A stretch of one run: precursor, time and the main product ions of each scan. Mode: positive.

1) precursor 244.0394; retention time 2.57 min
152.0041 / 20; 161.9881 / 20; 166.0521 / 29; 170.0145 / 17; 179.9968 / 239; 181.0020 / 18; 191.1085 / 18; 197.9820 / 34; 198.0074 / 1000; 199.0107 / 93; 216.0181 / 166; 221.0238 / 45

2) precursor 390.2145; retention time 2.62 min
84.0451 / 23; 85.0293 / 24; 119.0340 / 45; 121.0661 / 27; 127.0395 / 17; 130.0513 / 24; 136.0618 / 126; 140.0699 / 22; 149.0234 / 1000; 150.0269 / 40; 166.0500 / 99; 167.0339 / 100; 194.0447 / 90; 390.2135 / 878

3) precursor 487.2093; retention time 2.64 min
85.0290 / 21; 143.0276 / 93; 145.0512 / 28; 145.0628 / 107; 163.0406 / 29; 177.0562 / 25; 180.1020 / 366; 181.1077 / 48; 189.0329 / 450; 190.0376 / 46; 325.1665 / 43; 361.0290 / 47; 469.2023 / 99; 487.2145 / 1000

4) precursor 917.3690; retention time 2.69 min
220.0997 / 76; 315.1028 / 160; 341.1195 / 109; 347.1307 / 79; 368.1006 / 314; 369.1081 / 1000; 370.1111 / 204; 387.1194 / 178; 400.1267 / 158; 401.1337 / 241; 534.1965 / 66; 566.2148 / 195; 728.2682 / 412; 729.2693 / 217

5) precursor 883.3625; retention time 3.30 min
315.0971 / 206; 341.1128 / 133; 347.1234 / 106; 368.1003 / 296; 369.1079 / 1000; 370.1118 / 219; 387.1186 / 260; 400.1272 / 153; 401.1337 / 314; 460.1497 / 112; 566.2134 / 363; 567.2164 / 128; 728.2668 / 228; 729.2687 / 124

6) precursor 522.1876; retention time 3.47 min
267.1125 / 49; 279.0765 / 59; 293.0970 / 47; 295.1070 / 118; 303.0674 / 49; 311.1071 / 40; 321.0923 / 43; 339.0974 / 96; 353.1130 / 67; 367.0934 / 162; 368.0988 / 81; 369.1079 / 88; 399.1190 / 1000; 400.1222 / 287

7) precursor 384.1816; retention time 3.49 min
79.0549 / 35; 84.0451 / 35; 105.0700 / 1000; 106.0732 / 105; 121.0660 / 22; 228.1630 / 54; 232.9279 / 83; 244.1332 / 147; 250.9429 / 51; 290.1433 / 43; 352.1611 / 119; 353.1616 / 33; 356.1918 / 53; 384.1806 / 604

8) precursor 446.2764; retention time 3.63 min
81.0708 / 26; 93.0706 / 13; 105.0710 / 29; 107.0864 / 14; 119.0868 / 13; 121.0660 / 37; 123.0552 / 148; 125.0974 / 27; 136.0618 / 1000; 137.0660 / 63; 147.1183 / 13; 275.2026 / 14; 428.2732 / 15; 446.2764 / 349

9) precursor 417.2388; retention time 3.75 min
81.0706 / 8; 90.9767 / 26; 105.0706 / 8; 121.0661 / 7; 133.1020 / 7; 149.1090 / 14; 220.9375 / 7; 260.1886 / 7; 279.1785 / 18; 279.2062 / 325; 280.2095 / 74; 305.1402 / 8; 333.1389 / 33; 417.2383 / 1000

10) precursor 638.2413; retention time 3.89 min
147.0463 / 77; 219.0319 / 63; 222.0574 / 81; 255.0318 / 80; 268.0641 / 144; 294.0419 / 83; 312.0500 / 675; 330.0672 / 178; 331.1635 / 157; 349.1682 / 274; 365.1541 / 76; 383.1649 / 61; 563.2233 / 139; 638.2419 / 1000

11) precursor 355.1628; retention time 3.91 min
90.9767 / 238; 102.0914 / 558; 140.0699 / 203; 160.0371 / 236; 175.0605 / 189; 188.0711 / 287; 202.0840 / 1000; 203.0915 / 655; 204.0984 / 111; 220.9346 / 170; 246.1495 / 184; 274.1480 / 107; 306.1693 / 136; 327.1291 / 158

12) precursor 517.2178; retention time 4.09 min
134.9819 / 40; 137.0597 / 73; 184.0732 / 27; 209.0189 / 19; 231.1747 / 17; 277.1794 / 46; 295.1898 / 17; 349.1985 / 106; 350.2021 / 23; 405.2249 / 1000; 406.2282 / 311; 407.2310 / 41; 423.2346 / 24; 517.2166 / 212

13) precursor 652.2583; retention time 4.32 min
201.0197 / 90; 219.0328 / 202; 222.0578 / 87; 255.0314 / 101; 268.0634 / 205; 294.0426 / 97; 312.0145 / 92; 312.0491 / 1000; 328.1071 / 246; 330.0652 / 224; 379.1655 / 92; 523.2263 / 304; 577.2366 / 178; 652.2571 / 909

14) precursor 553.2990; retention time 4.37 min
86.0973 / 39; 90.9772 / 22; 105.1127 / 22; 107.9685 / 21; 140.0692 / 30; 184.0735 / 706; 185.0792 / 92; 261.9571 / 20; 299.7826 / 21; 302.7989 / 23; 321.2436 / 22; 437.4813 / 20; 480.2036 / 28; 553.2980 / 1000

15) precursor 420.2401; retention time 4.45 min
93.0700 / 51; 109.1024 / 27; 121.0648 / 1000; 122.0681 / 97; 214.0864 / 60; 236.1277 / 54; 268.1540 / 178; 269.1619 / 31; 356.1461 / 30; 356.1859 / 680; 357.1896 / 209; 388.2118 / 538; 389.2154 / 163; 420.2448 / 40

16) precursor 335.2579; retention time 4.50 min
79.0544 / 332; 81.0701 / 920; 93.0699 / 538; 95.0856 / 1000; 105.0699 / 231; 107.0856 / 532; 109.1012 / 536; 119.0858 / 261; 121.1012 / 456; 123.1168 / 226; 133.1015 / 284; 135.1185 / 253; 243.2104 / 294; 261.2258 / 208

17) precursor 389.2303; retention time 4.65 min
121.0648 / 555; 149.0234 / 1000; 166.0524 / 76; 167.0339 / 99; 193.1224 / 499; 213.0797 / 83; 225.1492 / 72; 229.0747 / 105; 326.1740 / 149; 348.2165 / 71; 349.1691 / 272; 358.2016 / 311; 367.1790 / 78; 389.2296 / 708

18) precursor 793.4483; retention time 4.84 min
135.0804 / 11; 303.1204 / 11; 379.2458 / 125; 380.2486 / 25; 437.1934 / 1000; 438.1394 / 12; 438.1968 / 285; 439.1997 / 30

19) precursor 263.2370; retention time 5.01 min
79.0545 / 266; 81.0700 / 1000; 83.0857 / 284; 93.0699 / 477; 95.0855 / 992; 107.0856 / 410; 109.1013 / 771; 121.1012 / 508; 123.1169 / 433; 133.1028 / 345; 135.1185 / 303; 149.1324 / 257; 245.2267 / 555; 263.2407 / 866

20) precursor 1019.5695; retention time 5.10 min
81.0702 / 31; 95.0864 / 26; 113.0010 / 26; 169.0266 / 35; 176.9946 / 28; 195.0030 / 191; 311.2574 / 55; 335.2579 / 239; 336.2670 / 27; 505.2542 / 152; 506.2614 / 32; 537.3032 / 1000; 538.3070 / 298; 539.3101 / 35

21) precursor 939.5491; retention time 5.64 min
497.1821 / 207; 498.1852 / 87; 524.1804 / 42; 556.1961 / 1000; 557.1984 / 533; 558.1965 / 166; 569.2048 / 69; 570.2081 / 44; 597.1998 / 41; 629.2247 / 701; 630.2279 / 360; 631.2270 / 125; 661.2493 / 86; 662.2546 / 57

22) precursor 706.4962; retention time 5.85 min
327.0775 / 154; 383.1407 / 365; 384.1441 / 73; 439.2031 / 622; 440.2066 / 144; 495.2658 / 1000; 496.2689 / 278; 497.2714 / 33; 551.3282 / 458; 552.3314 / 141; 607.3910 / 439; 608.3943 / 160; 663.4535 / 290; 664.4572 / 107

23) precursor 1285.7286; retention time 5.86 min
177.0551 / 71; 485.2444 / 32; 495.2774 / 42; 545.2548 / 769; 546.2578 / 259; 547.2689 / 38; 573.2512 / 156; 574.2620 / 53; 605.2763 / 512; 606.2787 / 220; 623.2868 / 1000; 623.4283 / 53; 624.2899 / 400; 625.3046 / 44

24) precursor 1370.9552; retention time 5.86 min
327.0772 / 52; 383.1406 / 212; 439.2033 / 471; 440.2065 / 145; 495.2658 / 1000; 496.2691 / 368; 551.3282 / 519; 552.3318 / 192; 607.3911 / 562; 608.3943 / 247; 663.4537 / 813; 664.4573 / 424; 665.4586 / 84; 708.5132 / 64

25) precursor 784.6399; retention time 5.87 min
81.0701 / 49; 95.0856 / 46; 102.0675 / 57; 117.0911 / 67; 124.0876 / 130; 184.0735 / 49; 250.2530 / 67; 262.2527 / 1000; 263.2562 / 198; 280.2630 / 79; 304.2628 / 80; 586.5561 / 144; 587.5596 / 75; 604.5679 / 65

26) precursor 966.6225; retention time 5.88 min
80.0550 / 26; 95.0862 / 23; 102.0680 / 35; 117.0922 / 67; 168.1089 / 26; 175.1347 / 22; 203.1065 / 146; 219.1772 / 23; 259.1445 / 43; 259.1691 / 1000; 260.1721 / 169; 372.1764 / 22; 404.2045 / 53; 447.3531 / 22

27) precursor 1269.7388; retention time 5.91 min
460.2249 / 21; 461.2325 / 32; 462.2372 / 11; 547.2703 / 202; 548.2732 / 74; 607.2917 / 1000; 608.2947 / 405; 609.2975 / 45

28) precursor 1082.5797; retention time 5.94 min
460.2277 / 37; 461.2320 / 57; 462.2451 / 27; 547.2705 / 416; 548.1948 / 11; 548.2739 / 287; 549.2773 / 56; 607.1528 / 32; 607.2917 / 1000; 608.1999 / 28; 608.2950 / 751; 609.2986 / 178; 610.3089 / 10

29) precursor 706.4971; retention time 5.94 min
327.0777 / 104; 383.1412 / 255; 384.1447 / 47; 439.2035 / 510; 440.2068 / 119; 495.2661 / 1000; 496.2693 / 274; 497.2717 / 34; 551.3286 / 519; 552.3315 / 164; 607.3915 / 490; 608.3950 / 159; 663.4542 / 300; 664.4576 / 133

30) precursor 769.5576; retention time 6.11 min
117.0910 / 105; 242.1537 / 156; 243.1378 / 93; 260.1646 / 117; 262.2528 / 86; 270.1490 / 172; 288.1590 / 294; 306.1701 / 139; 316.1543 / 188; 334.1648 / 838; 335.1686 / 180; 352.1759 / 1000; 353.1801 / 203; 408.2382 / 217

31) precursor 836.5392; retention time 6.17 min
81.0707 / 49; 327.1360 / 59; 343.1309 / 191; 403.1501 / 1000; 404.1538 / 259; 416.1685 / 134; 434.1723 / 58; 444.1630 / 71; 462.1661 / 562; 463.1717 / 163; 494.1924 / 725; 495.1947 / 312; 681.4631 / 144; 682.4583 / 51

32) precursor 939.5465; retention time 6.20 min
497.1798 / 180; 513.1780 / 155; 525.2166 / 255; 526.2145 / 228; 527.2091 / 194; 555.1917 / 209; 556.1953 / 1000; 557.1981 / 459; 558.1945 / 157; 601.2303 / 871; 602.2327 / 807; 603.2311 / 446; 629.2253 / 581; 630.2267 / 347

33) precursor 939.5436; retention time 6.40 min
497.1811 / 194; 498.1849 / 84; 525.2206 / 92; 556.1954 / 1000; 557.1974 / 481; 558.1963 / 169; 569.2036 / 87; 601.2301 / 243; 602.2328 / 254; 603.2311 / 121; 629.2245 / 768; 630.2271 / 458; 631.2244 / 122; 661.2531 / 127

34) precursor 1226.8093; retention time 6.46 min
161.0963 / 12; 163.1139 / 10; 188.0831 / 18; 203.1066 / 133; 204.1103 / 16; 217.1587 / 22; 219.1021 / 18; 219.1745 / 78; 259.1436 / 51; 259.1690 / 1000; 260.1723 / 158; 447.3465 / 11

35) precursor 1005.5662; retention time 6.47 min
81.0707 / 29; 85.0292 / 33; 347.1002 / 39; 405.1429 / 43; 421.1369 / 33; 497.3168 / 30; 629.2332 / 120; 659.3737 / 131; 660.3735 / 31; 681.3475 / 188; 682.3622 / 96; 937.5862 / 1000; 938.5883 / 695; 939.5965 / 179

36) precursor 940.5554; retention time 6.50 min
497.1811 / 198; 498.1850 / 139; 556.1954 / 997; 557.1979 / 1000; 558.1962 / 506; 569.2051 / 78; 629.2249 / 753; 630.2270 / 791; 631.2263 / 429; 632.2299 / 108; 661.2648 / 123; 662.2547 / 106; 663.2480 / 83; 683.3495 / 109

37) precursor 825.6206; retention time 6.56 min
124.0824 / 53; 242.1541 / 253; 243.1411 / 82; 260.1642 / 138; 270.1486 / 202; 288.1591 / 266; 289.1673 / 49; 306.1693 / 235; 316.1540 / 176; 317.1624 / 49; 334.1645 / 661; 335.1680 / 127; 352.1756 / 1000; 353.1792 / 242

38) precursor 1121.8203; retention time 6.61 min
81.0707 / 50; 202.0725 / 50; 263.3006 / 48; 313.1803 / 845; 314.1871 / 89; 413.0409 / 48; 431.1817 / 46; 461.2266 / 49; 500.4154 / 49; 553.3893 / 1000; 554.3928 / 404; 591.4290 / 85; 1024.5209 / 51; 1077.0618 / 54

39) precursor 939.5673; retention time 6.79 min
405.1367 / 75; 497.1825 / 136; 498.1842 / 65; 556.1956 / 1000; 557.1981 / 546; 558.1959 / 153; 569.2033 / 64; 629.2245 / 713; 630.2272 / 444; 631.2264 / 125; 659.3618 / 93; 661.2531 / 82; 683.3602 / 193; 684.3640 / 69

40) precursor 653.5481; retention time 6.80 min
107.0491 / 72; 150.0934 / 56; 163.1118 / 160; 165.1277 / 78; 168.1022 / 54; 190.1226 / 239; 192.1383 / 411; 193.1415 / 62; 218.1178 / 108; 236.1281 / 157; 264.1227 / 1000; 265.1262 / 167; 282.1331 / 752; 283.1362 / 141

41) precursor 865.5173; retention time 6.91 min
81.0703 / 56; 390.1887 / 77; 459.2143 / 127; 460.2235 / 131; 461.2415 / 83; 533.2547 / 955; 534.2555 / 378; 592.2676 / 332; 593.2764 / 1000; 594.2792 / 359; 637.4932 / 92; 638.4829 / 171; 639.4998 / 98; 641.5147 / 150

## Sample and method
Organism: Zea mays with Bacillus subtilis
MS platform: Q-Exactive
Preparation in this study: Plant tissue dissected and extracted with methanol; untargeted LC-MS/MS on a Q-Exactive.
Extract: methanol
Treatment: Bacillus subtilis inoculation
Material: corn plant tissue
Data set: Corn-Bacillus Interaction V
Repository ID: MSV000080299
